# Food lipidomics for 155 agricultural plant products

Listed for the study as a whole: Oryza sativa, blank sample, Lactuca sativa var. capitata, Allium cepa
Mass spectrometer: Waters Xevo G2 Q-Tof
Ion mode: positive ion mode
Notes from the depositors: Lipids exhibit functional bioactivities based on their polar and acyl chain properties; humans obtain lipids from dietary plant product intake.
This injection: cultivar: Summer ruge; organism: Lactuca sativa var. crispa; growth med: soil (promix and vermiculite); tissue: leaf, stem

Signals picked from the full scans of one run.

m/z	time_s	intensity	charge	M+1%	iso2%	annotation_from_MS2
738.505	198	2.2e4	1	39	-	C41H72NO8P [M+H]+
774.548	198	1.7e3	-	-	-
840.543	199	3.0e3	-	-	-
338.341	200	3.8e4	1	26	-
850.594	200	8.8e3	1	52	19
425.799	200	4.8e3	1	14	-
750.505	200	1.7e3	1	55	-
818.550	201	3.2e3	1	31	-
858.536	202	4.6e4	1	51	24
808.543	202	8.4e3	1	45	-
755.521	202	5.6e3	1	61	-
404.776	202	3.2e3	2	36	-
334.266	202	2.7e3	2	33	-
798.558	202	2.1e3	-	-	-
397.382	203	5.2e4	1	32	-	C29H49+
594.471	203	3.3e4	1	43	8	C35H64NO6+
874.542	203	8.1e3	-	-	-
586.431	203	2.7e3	-	-	-
714.506	203	2.0e3	1	33	-
969.569	205	2.1e3	-	-	-
568.425	207	4.6e4	-	-	-
953.561	207	3.7e4	-	-	-
569.430	207	2.8e4	-	-	-
419.313	207	2.0e3	-	-	-
551.423	208	1.6e5	1	44	-
724.490	208	3.2e4	1	42	-
740.519	208	2.3e4	-	-	-
567.418	208	6.6e3	-	-	-
765.526	208	3.6e3	-	-	-
337.272	208	3.2e3	-	-	-
429.316	208	2.2e3	-	-	-
554.432	208	2.1e3	-	-	-
413.800	208	2.0e3	-	-	-
534.425	208	1.6e3	-	-	-
954.615	211	1.1e6	1	54	17
834.537	211	5.6e4	1	50	-
613.481	211	4.5e4	-	-	-
533.414	211	5.3e3	-	-	-
757.523	211	3.0e3	-	-	-
571.471	213	9.9e4	1	37	-
